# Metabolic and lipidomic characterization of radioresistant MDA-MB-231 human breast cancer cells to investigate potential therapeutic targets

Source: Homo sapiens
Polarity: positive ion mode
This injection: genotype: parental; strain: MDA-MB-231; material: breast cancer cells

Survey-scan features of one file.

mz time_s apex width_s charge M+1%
817.3 1 2.6e4 4 - -
985.5 1 1.8e4 1 - -
757.6 1 1.5e4 1 - -
806.7 1 1.6e4 1 - -
598.0 1 1.5e4 3 - -
734.2 1 2.2e4 1 - -
806.5 1 1.9e4 5 - -
806.2 1 1.5e4 1 - -
1039.3 1 2.6e4 1 - -
782.9 1 1.9e4 2 - -
1036.2 1 1.8e4 3 - -
1053.6 1 1.6e4 2 - -
830.1 1 1.5e4 1 - -
1168.5 1 1.5e4 3 - -
1043.0 1 1.4e4 1 - -
897.0 1 1.4e4 2 - -
720.6 2 3.1e4 1 - -
831.0 2 1.8e4 3 - -
1041.3 2 1.6e4 6 1 70
678.2 2 1.4e4 3 - -
686.2 2 2.0e4 2 - -
1072.1 2 1.7e4 7 - -
1034.0 2 1.7e4 6 - -
676.2 2 1.5e4 4 - -
1129.5 2 1.4e4 1 - -
784.1 2 2.4e4 3 - -
626.2 2 1.7e4 1 - -
623.0 2 1.6e4 5 - -
624.3 2 1.7e4 3 - -
687.0 2 1.5e4 6 - -
985.1 2 2.0e4 3 - -
825.6 2 1.5e4 1 - -
642.4 2 1.6e4 5 - -
598.4 2 1.5e4 10 - -
758.1 2 2.7e4 4 - -
617.1 2 2.2e4 2 - -
805.6 2 2.0e4 1 - -
810.4 2 1.9e4 3 - -
1054.3 2 1.8e4 2 - -
703.4 2 1.7e4 3 - -
676.8 2 1.5e4 3 - -
522.1 2 1.4e4 7 - -
782.6 2 2.9e4 5 - -
612.2 2 1.9e4 4 - -
798.4 2 1.5e4 5 - -
592.8 2 2.5e4 9 - -
626.4 2 1.9e4 2 - -
835.8 2 1.6e4 3 - -
766.4 2 1.5e4 2 1 74
596.8 2 1.5e4 3 - -
1071.4 3 1.5e4 2 - -
641.0 3 2.1e4 4 - -
591.6 3 1.8e4 8 - -
944.0 3 1.8e4 5 - -
812.6 3 1.5e4 3 - -
1042.5 3 1.5e4 3 - -
577.9 3 2.4e4 11 - -
734.5 3 2.4e4 4 1 50
575.3 3 1.7e4 4 - -
606.8 3 1.6e4 3 - -
824.0 3 1.6e4 7 - -
622.7 3 1.5e4 8 - -
1059.6 3 1.5e4 2 - -
609.6 3 2.7e4 3 - -
762.7 3 2.5e4 4 - -
585.0 3 2.3e4 4 - -
522.9 3 2.0e4 2 - -
733.7 3 2.9e4 1 - -
627.8 3 2.4e4 1 - -
734.2 3 2.3e4 2 - -
1014.7 3 2.0e4 2 - -
532.1 3 2.0e4 4 1 54
1036.4 3 1.8e4 10 1 66
614.2 3 1.6e4 1 - -
615.1 3 1.6e4 1 - -
1054.5 3 1.5e4 2 - -
567.0 3 1.5e4 3 - -
622.6 3 1.5e4 1 - -
1024.9 3 1.4e4 2 - -
593.2 3 2.5e4 4 - -
832.0 3 2.0e4 6 - -
768.5 3 1.8e4 5 - -
823.3 3 1.8e4 2 - -
830.6 3 1.6e4 2 - -
1169.6 3 1.6e4 1 - -
1026.6 3 1.5e4 2 - -
784.7 3 2.9e4 7 - -
532.1 3 2.1e4 8 - -
814.5 3 1.9e4 6 - -
670.8 3 1.8e4 1 - -
582.8 3 1.5e4 7 - -
815.1 3 2.0e4 2 - -
772.7 3 1.6e4 2 1 74
632.6 3 1.5e4 4 - -
707.5 4 1.8e4 2 - -
596.9 4 1.8e4 9 - -
1008.3 4 1.5e4 2 - -
824.8 4 1.5e4 5 - -
677.1 4 1.4e4 4 - -
821.2 4 2.0e4 7 - -
679.9 4 1.7e4 5 - -
1055.1 4 1.7e4 2 - -
706.6 4 2.5e4 1 - -
1014.1 4 2.3e4 2 - -
789.8 4 2.1e4 2 - -
684.1 4 2.3e4 3 1 54
797.9 4 1.9e4 1 - -
703.3 4 1.7e4 4 - -
790.5 4 1.7e4 5 - -
630.8 4 1.7e4 5 - -
642.7 4 1.5e4 6 - -
1033.6 4 1.4e4 3 - -
564.1 4 2.2e4 6 - -
984.9 4 1.5e4 1 - -
896.0 4 2.0e4 2 - -
776.8 5 1.5e4 6 - -
615.1 5 2.4e4 3 - -
895.5 5 2.3e4 2 - -
896.9 5 2.1e4 8 - -
686.0 5 1.9e4 4 - -
721.2 5 1.7e4 4 1 53
585.2 5 2.0e4 4 - -
772.6 5 1.7e4 9 - -
1168.6 5 1.6e4 5 - -
1072.9 5 1.5e4 5 - -
775.8 5 1.7e4 4 - -
1035.4 5 1.7e4 6 - -
1036.0 5 1.7e4 2 - -
836.0 5 1.5e4 2 - -
1015.1 5 1.5e4 3 - -
607.4 5 1.6e4 3 - -
625.5 5 1.4e4 2 - -
508.7 5 2.2e4 4 - -
579.8 5 2.1e4 14 1 58
624.6 5 1.9e4 10 - -
795.5 5 1.5e4 7 - -
783.6 6 2.2e4 5 - -
831.0 6 1.7e4 2 - -
747.5 6 1.8e4 6 - -
639.2 6 1.6e4 7 - -
775.3 6 1.6e4 1 - -
805.3 6 2.0e4 1 - -
614.0 6 1.5e4 6 - -
681.1 6 1.4e4 2 - -
584.9 6 2.3e4 8 - -
617.2 6 1.6e4 6 - -
1040.2 6 1.7e4 2 - -
703.5 6 1.7e4 5 - -
1034.7 6 1.5e4 6 - -
685.1 7 2.0e4 5 - -
598.0 7 1.6e4 3 1 61
896.0 7 2.4e4 5 - -
609.6 7 1.9e4 3 - -
811.3 7 1.6e4 2 - -
794.4 7 1.5e4 4 - -
1054.4 7 1.4e4 1 - -
593.0 7 2.4e4 1 - -
522.7 7 1.6e4 3 - -
1038.6 7 1.5e4 2 - -
1088.9 7 1.4e4 2 - -
811.7 7 1.4e4 3 - -
577.9 7 2.4e4 8 - -
895.3 7 2.2e4 4 - -
768.4 7 2.0e4 5 - -
593.5 7 1.6e4 4 - -
1068.8 7 1.5e4 3 - -
504.5 7 1.9e4 7 - -
616.8 7 1.6e4 7 - -
795.6 7 1.6e4 4 - -
835.1 7 1.4e4 4 1 65
752.3 7 1.4e4 3 - -
608.6 7 2.9e4 8 - -
895.7 7 2.6e4 5 - -
578.1 7 2.5e4 5 - -
808.6 7 2.2e4 8 - -
623.4 7 2.1e4 1 - -
825.0 7 1.9e4 7 - -
733.2 7 1.7e4 1 - -
644.7 7 1.6e4 2 - -
734.1 7 1.6e4 2 - -
576.6 7 2.2e4 12 - -
616.9 7 1.9e4 6 - -
762.1 7 2.5e4 2 - -
585.2 7 2.1e4 10 - -
685.0 7 2.0e4 6 - -
822.4 7 2.0e4 5 - -
595.7 7 1.9e4 6 - -
1168.3 7 1.9e4 11 1 79
607.6 7 1.8e4 8 - -
600.7 7 1.5e4 3 - -
777.9 7 1.4e4 1 - -
563.4 8 3.1e4 3 - -
1014.4 8 2.5e4 4 - -
772.8 8 1.9e4 4 - -
592.3 8 1.9e4 3 - -
794.5 8 1.8e4 6 - -
705.5 8 1.8e4 4 - -
703.4 8 1.7e4 6 - -
586.2 8 1.4e4 5 - -
613.7 8 1.4e4 2 - -
